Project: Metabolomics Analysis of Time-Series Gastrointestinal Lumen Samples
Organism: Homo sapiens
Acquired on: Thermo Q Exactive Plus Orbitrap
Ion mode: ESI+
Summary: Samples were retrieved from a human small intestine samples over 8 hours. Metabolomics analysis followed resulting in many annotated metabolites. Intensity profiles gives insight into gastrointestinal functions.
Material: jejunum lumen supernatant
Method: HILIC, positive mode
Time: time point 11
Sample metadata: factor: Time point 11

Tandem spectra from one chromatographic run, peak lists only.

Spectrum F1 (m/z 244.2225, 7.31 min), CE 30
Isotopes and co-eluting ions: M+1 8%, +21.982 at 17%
118.0865/97  127.1431/100  244.2216/6

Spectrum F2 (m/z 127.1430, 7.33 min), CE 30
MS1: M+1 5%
66.1156/6  68.1297/19  127.1431/100

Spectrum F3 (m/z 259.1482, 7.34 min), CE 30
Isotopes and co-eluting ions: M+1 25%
98.7829/65  150.6598/68  202.5803/100

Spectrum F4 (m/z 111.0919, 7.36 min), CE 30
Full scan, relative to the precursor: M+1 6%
70.0653/22  111.0919/100

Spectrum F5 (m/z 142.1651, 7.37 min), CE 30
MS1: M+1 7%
78.1264/6  96.0528/6  96.1594/100

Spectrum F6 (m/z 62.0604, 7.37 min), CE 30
62.0604/100

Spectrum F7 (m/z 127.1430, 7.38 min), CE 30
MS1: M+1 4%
66.1156/7  68.1297/18  127.1431/100

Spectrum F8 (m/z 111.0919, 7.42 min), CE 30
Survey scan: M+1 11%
70.0653/22  111.0919/100

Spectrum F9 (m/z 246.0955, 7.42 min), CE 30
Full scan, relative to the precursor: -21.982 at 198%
103.9129/1  228.0842/2  246.0937/100

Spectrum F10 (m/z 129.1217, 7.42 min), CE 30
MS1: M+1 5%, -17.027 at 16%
100.0950/6  112.0951/100  129.1217/33

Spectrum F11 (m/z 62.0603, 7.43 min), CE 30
62.0604/100

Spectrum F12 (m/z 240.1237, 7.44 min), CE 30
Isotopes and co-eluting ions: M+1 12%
60.0283/1  60.0318/1  107.0736/1  240.1237/100

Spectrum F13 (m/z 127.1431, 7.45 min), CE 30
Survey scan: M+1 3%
65.0167/1  66.9943/1  119.9494/1  127.1431/100

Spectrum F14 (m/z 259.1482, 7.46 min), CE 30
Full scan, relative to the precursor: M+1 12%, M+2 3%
126.1274/16  128.0700/14  197.0644/100  212.1602/15

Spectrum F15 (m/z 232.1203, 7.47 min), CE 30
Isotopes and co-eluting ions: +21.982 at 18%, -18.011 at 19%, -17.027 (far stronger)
141.0009/54  142.0043/66  158.0277/69  159.0310/100  188.0697/10  200.0482/14  215.0941/94

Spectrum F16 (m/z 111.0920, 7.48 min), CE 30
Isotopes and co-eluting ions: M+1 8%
70.0653/22  111.0919/100

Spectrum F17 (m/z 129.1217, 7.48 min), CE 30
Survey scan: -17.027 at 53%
85.5244/3  90.7898/3  91.6046/3  100.0950/4  112.0951/100  129.1216/37

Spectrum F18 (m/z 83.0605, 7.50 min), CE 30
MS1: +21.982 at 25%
56.0497/1  83.0605/100

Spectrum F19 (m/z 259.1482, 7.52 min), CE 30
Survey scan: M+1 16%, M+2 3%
110.9278/53  116.1072/49  127.8587/45  128.9075/46  169.0961/51  199.9709/100

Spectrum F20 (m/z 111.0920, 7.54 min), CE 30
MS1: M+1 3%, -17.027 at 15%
70.0654/21  111.0920/100

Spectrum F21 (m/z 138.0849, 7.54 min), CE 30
92.0495/19  94.0654/100  110.0603/79  138.0812/18  138.0862/12

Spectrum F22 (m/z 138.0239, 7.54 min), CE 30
92.0498/20  94.0654/100  110.0603/83

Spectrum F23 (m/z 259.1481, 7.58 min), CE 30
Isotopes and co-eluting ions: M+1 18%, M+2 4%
112.0371/32  112.1120/19  188.0692/100  204.9425/14

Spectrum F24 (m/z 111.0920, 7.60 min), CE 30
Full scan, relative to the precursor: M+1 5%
70.0653/20  111.0919/100

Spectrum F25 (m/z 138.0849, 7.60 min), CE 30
92.0498/18  94.0654/100  110.0603/76  138.0889/15

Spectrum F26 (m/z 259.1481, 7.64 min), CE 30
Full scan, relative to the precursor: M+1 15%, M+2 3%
56.3896/19  63.4027/19  90.4363/19  106.8832/20  196.6273/100

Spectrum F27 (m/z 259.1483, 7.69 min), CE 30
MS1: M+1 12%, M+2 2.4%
84.0808/72  169.0969/100

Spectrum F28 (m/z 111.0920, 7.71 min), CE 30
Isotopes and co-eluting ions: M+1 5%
70.0653/22  111.0920/100

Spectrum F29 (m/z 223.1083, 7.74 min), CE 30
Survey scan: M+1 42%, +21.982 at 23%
120.0811/100  166.0868/95  177.1026/26  223.1080/14

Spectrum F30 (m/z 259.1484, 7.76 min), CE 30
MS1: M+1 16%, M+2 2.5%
63.0865/97  216.0484/100

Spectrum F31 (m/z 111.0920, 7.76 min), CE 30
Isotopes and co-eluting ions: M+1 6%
70.0653/22  111.0919/100

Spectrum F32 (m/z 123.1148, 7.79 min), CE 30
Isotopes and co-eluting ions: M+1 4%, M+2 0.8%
77.1092/100  123.1148/34

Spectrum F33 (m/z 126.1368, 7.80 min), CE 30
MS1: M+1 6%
116.1249/21  126.1370/100

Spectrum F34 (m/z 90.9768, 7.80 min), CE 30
62.9821/100  74.2270/60  84.7814/63  90.9769/71

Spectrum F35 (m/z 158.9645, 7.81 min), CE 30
53.0389/4  54.0424/6  72.0808/4  90.9769/100  95.0493/6  96.0527/29  106.0484/9  142.0043/23

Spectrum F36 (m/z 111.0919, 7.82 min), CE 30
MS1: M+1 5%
70.0653/22  111.0920/100

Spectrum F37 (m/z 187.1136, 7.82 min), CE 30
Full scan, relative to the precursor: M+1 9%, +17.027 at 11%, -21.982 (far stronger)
70.0652/6  84.0447/3  125.0213/100  187.1137/33

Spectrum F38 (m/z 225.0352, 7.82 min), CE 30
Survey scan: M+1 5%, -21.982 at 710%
62.9820/3  104.9926/100  116.9925/17  135.0032/10  165.0139/4

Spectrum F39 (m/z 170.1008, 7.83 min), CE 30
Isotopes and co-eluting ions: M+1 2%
95.0497/1  125.1164/1  170.1005/100

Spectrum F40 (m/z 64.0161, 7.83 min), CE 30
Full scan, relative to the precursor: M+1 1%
51.5521/85  51.5577/87  52.6041/100  53.5561/86  56.8663/93  58.2967/93  59.0232/83  61.1189/85  61.2381/85  61.3195/93

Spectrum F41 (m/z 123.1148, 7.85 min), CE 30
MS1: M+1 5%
77.1093/100  123.1148/33

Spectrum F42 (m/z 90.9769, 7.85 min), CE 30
50.4895/75  57.1009/83  62.9819/100  66.5520/79

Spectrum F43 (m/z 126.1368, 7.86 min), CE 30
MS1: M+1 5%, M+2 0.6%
62.0986/6  80.1312/100

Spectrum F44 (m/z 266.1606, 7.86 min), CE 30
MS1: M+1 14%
104.1072/100  266.1606/83

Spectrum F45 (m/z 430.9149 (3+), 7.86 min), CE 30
90.9769/47  158.9645/60  187.1446/7  217.1189/48  226.9521/100  387.1619/3

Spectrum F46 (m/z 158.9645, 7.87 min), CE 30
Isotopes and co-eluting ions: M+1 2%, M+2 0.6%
90.9769/100  96.0527/8  142.0044/6

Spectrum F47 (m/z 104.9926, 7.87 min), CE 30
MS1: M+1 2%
55.5259/99  82.5029/100  86.3616/86

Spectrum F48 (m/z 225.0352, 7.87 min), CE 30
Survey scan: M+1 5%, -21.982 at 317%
62.9820/3  104.9925/100  116.9926/18  135.0031/11  165.0136/5

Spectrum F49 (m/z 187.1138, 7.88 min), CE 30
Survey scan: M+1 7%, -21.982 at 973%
70.0652/4  125.0213/100  187.1137/36

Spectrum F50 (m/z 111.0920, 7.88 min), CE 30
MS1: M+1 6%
70.0654/21  111.0920/100

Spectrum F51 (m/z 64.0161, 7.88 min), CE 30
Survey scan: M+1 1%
61.0530/100

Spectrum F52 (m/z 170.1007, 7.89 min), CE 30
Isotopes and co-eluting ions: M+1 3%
169.9867/2  170.0652/1  170.1005/100

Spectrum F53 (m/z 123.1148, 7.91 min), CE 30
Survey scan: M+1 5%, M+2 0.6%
77.1092/100  123.1148/31

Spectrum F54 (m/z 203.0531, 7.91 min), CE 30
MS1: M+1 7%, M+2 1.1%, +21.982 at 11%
86.0967/10  100.0758/1  132.1023/1  143.0317/1  203.0532/100

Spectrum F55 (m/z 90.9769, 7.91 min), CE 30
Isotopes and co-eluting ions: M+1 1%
53.2488/100  65.0387/98

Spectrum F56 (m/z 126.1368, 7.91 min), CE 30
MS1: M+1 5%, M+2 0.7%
61.0922/24  65.9382/19  89.0785/21  126.1366/100

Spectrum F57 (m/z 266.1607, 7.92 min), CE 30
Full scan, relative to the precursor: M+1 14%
104.1072/100  266.1607/89

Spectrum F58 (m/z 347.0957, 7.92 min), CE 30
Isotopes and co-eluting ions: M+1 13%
86.0966/1  173.1286/1  185.0425/2  197.2149/1  317.1275/1  347.0957/100

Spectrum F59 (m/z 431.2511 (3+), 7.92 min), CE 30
90.9769/22  158.9645/27  187.1446/16  199.1081/4  215.1395/4  217.1189/100  226.9521/39  387.1625/6

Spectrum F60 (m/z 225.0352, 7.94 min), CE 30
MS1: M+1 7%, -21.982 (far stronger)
62.9821/3  104.9926/100  116.9926/19  135.0032/10  165.0140/4

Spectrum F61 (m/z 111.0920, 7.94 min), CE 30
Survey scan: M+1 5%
70.0654/23  111.0920/100

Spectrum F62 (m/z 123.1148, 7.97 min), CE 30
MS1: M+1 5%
77.1093/100  123.1148/33

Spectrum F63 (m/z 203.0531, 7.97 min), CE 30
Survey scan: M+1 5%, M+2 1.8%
86.0967/26  132.1015/1  203.0532/100

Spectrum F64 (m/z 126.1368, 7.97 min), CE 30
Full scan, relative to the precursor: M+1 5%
62.0986/5  80.1312/100

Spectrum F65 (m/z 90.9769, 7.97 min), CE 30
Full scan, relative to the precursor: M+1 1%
78.8147/100

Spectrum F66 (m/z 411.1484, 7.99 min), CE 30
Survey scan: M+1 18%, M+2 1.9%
217.0690/100

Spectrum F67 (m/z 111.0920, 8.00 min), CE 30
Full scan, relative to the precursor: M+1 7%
70.0653/23  111.0919/100

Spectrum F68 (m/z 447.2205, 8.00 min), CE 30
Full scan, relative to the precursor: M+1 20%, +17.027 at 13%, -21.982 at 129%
132.0538/4  138.0530/21  231.1218/4  235.1060/100  258.1330/3  277.1269/3  344.2066/15  372.2013/3  390.2124/4

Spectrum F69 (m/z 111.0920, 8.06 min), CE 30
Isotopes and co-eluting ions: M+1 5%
70.0653/21  111.0919/100

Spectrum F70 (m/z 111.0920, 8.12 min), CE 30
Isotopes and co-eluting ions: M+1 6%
70.0653/22  111.0919/100

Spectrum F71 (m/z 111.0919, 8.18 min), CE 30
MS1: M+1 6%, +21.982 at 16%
70.0653/22  111.0920/100

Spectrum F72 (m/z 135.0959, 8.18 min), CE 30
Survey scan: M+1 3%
90.0743/3  93.0741/100  135.0959/69

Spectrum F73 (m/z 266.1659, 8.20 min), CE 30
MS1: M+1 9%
90.0552/8  93.0741/8  132.0771/99  135.0959/100  202.1278/4

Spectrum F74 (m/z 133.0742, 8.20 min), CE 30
88.0584/4  90.0552/54  91.0585/100  115.0700/3

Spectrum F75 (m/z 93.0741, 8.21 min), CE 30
52.6341/5  70.3720/5  77.2499/6  93.0741/100

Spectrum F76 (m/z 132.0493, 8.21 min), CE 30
87.0555/3  90.0552/100

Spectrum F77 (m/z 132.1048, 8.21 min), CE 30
87.0554/4  90.0552/100

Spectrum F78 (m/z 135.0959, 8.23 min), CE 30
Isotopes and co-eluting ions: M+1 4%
90.0744/4  93.0741/100  117.0852/5  135.0959/77

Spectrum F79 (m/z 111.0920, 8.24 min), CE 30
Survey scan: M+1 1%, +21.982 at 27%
70.0653/22  111.0919/100

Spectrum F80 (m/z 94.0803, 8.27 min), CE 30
55.9378/14  94.0807/100

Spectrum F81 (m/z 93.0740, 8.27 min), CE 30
55.3475/21  65.9400/23  80.6823/26  93.0741/100

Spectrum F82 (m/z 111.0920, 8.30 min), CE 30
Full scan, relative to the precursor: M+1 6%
70.0653/22  111.0920/100

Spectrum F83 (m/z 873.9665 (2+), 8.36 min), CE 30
147.0768/12  226.1192/33  244.1299/52  339.2038/11  341.1828/100  712.4056/8  937.5165/9  1162.6320/10  1406.7505/45  1407.7539/14

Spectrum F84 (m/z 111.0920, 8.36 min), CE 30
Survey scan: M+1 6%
70.0653/23  111.0919/100

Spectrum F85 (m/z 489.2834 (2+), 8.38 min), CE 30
70.0653/39  110.0716/77  147.1132/13  223.1560/47  244.1663/30  251.1510/29  346.2247/26  364.2351/13  489.2836/100  727.4156/19

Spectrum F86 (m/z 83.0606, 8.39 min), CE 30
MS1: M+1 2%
56.0499/24  83.0606/100

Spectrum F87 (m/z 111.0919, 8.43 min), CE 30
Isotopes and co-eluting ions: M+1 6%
70.0653/22  111.0919/100

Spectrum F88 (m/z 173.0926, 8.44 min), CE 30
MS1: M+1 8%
70.0653/100  173.0926/26

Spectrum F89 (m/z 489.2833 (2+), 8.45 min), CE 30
70.0654/48  110.0716/75  217.1190/41  218.1223/26  223.1561/47  244.1664/31  251.1511/30  346.2247/26  489.2850/100  727.4162/22

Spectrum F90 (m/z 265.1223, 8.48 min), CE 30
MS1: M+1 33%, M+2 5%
56.0499/3  72.0810/37  74.0238/14  75.0265/8  130.0503/14  149.0271/5  166.0537/100  166.0862/7  201.1239/30  265.1224/44

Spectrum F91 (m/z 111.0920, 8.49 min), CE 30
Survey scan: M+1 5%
70.0653/24  111.0919/100

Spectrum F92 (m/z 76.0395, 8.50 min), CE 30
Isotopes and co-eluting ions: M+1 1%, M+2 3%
52.2979/2  76.0395/100

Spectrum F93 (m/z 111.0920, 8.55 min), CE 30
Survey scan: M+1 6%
70.0653/21  111.0919/100

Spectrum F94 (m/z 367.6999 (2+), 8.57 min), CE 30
56.0499/44  61.0110/15  70.0653/60  104.0531/100  169.1336/22  197.1291/24  207.1132/17  244.1662/47  302.1795/32  603.3521/35

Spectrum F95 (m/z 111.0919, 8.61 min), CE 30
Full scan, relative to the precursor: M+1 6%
70.0653/23  111.0919/100

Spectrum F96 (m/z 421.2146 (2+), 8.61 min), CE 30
70.0653/100  84.0446/10  116.0709/80  120.0811/17  217.1343/11  337.1514/14  354.1788/12  464.2260/17  465.2134/10  482.2367/21

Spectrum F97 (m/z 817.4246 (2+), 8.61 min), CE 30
147.0768/11  226.1192/48  244.1299/50  339.2035/14  341.1828/100  599.3199/13  810.4170/11  824.4326/14  1293.6669/32  1294.6661/14

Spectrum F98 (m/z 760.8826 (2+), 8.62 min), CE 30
115.0869/44  116.0709/32  217.1342/86  226.1192/99  245.1292/70  360.1924/46  451.2310/52  711.3476/60  936.4610/100  1161.5740/83

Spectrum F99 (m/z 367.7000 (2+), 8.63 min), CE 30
56.0499/36  70.0654/51  84.0810/11  104.0531/100  169.1338/18  197.1293/19  244.1664/40  302.1794/30  407.2290/15  603.3513/38

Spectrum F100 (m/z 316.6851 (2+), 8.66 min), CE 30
70.0654/28  72.0810/15  116.0709/29  239.1504/18  274.6640/100  275.1659/23  289.6694/29  307.6798/14  371.2410/11  470.3092/15

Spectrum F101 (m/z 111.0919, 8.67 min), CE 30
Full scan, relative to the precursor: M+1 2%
70.0653/21  111.0919/100

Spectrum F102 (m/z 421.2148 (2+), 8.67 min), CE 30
70.0654/100  84.0448/12  116.0710/81  120.0811/16  217.1341/16  337.1514/16  354.1782/13  464.2269/18  465.2136/11  482.2360/17

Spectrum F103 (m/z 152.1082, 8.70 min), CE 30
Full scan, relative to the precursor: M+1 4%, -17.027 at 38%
87.0635/12  88.0697/37  89.0760/35  106.1026/9  107.0866/3  134.0753/16  135.0816/100  152.1082/12

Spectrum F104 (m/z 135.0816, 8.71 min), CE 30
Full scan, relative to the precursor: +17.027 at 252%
87.0635/4  88.0698/23  89.0760/100  90.0599/6  107.0867/4  135.0816/42

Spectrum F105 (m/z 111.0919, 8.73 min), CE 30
70.0654/23  111.0920/100

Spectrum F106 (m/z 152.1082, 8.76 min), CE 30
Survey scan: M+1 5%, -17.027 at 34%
87.0635/12  88.0697/38  89.0760/34  106.1026/9  107.0867/3  134.0752/17  135.0815/100  152.1082/13

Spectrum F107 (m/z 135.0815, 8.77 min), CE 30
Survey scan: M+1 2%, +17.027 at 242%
87.0633/4  88.0697/23  89.0760/100  90.0600/7  107.0865/4  135.0816/39

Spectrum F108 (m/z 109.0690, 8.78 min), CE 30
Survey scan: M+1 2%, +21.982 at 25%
63.0635/100  91.0584/17  109.0691/5

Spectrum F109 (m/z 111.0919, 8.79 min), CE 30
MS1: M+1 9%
70.0654/22  111.0919/100

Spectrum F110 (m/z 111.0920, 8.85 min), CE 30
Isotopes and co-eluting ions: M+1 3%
70.0654/22  111.0920/100

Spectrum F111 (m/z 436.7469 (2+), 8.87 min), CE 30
70.0653/10  86.0966/100  143.1182/5  145.0612/7  229.1553/12  258.1456/6  387.1996/6  514.2996/11  615.3477/48  616.3502/11

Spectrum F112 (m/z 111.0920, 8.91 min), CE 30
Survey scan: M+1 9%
70.0654/23  111.0920/100

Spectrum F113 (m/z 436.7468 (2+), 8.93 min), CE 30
70.0654/11  86.0967/100  143.1179/6  145.0610/6  229.1555/11  258.1451/5  387.2000/6  514.2997/10  615.3481/51  616.3514/10

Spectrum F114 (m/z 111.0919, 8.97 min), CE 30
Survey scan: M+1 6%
70.0653/22  111.0919/100

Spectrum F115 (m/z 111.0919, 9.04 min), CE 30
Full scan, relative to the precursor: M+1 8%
70.0654/21  111.0920/100

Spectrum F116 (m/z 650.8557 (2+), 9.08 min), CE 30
136.0761/74  255.1458/24  272.1725/36  278.1142/55  392.1570/28  583.3578/61  697.4001/61  810.4855/100  811.4879/20  1023.5997/21

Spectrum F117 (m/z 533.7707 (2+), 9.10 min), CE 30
84.0446/14  101.0712/16  115.0870/32  116.0709/100  226.1193/59  257.1251/14  337.1516/19  354.1781/21  465.2120/18  726.3596/20

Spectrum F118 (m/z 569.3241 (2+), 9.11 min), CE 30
87.0555/22  184.0722/28  212.0672/32  229.0938/100  255.1459/22  272.1726/29  328.1624/63  583.3580/56  697.4010/60  810.4858/80
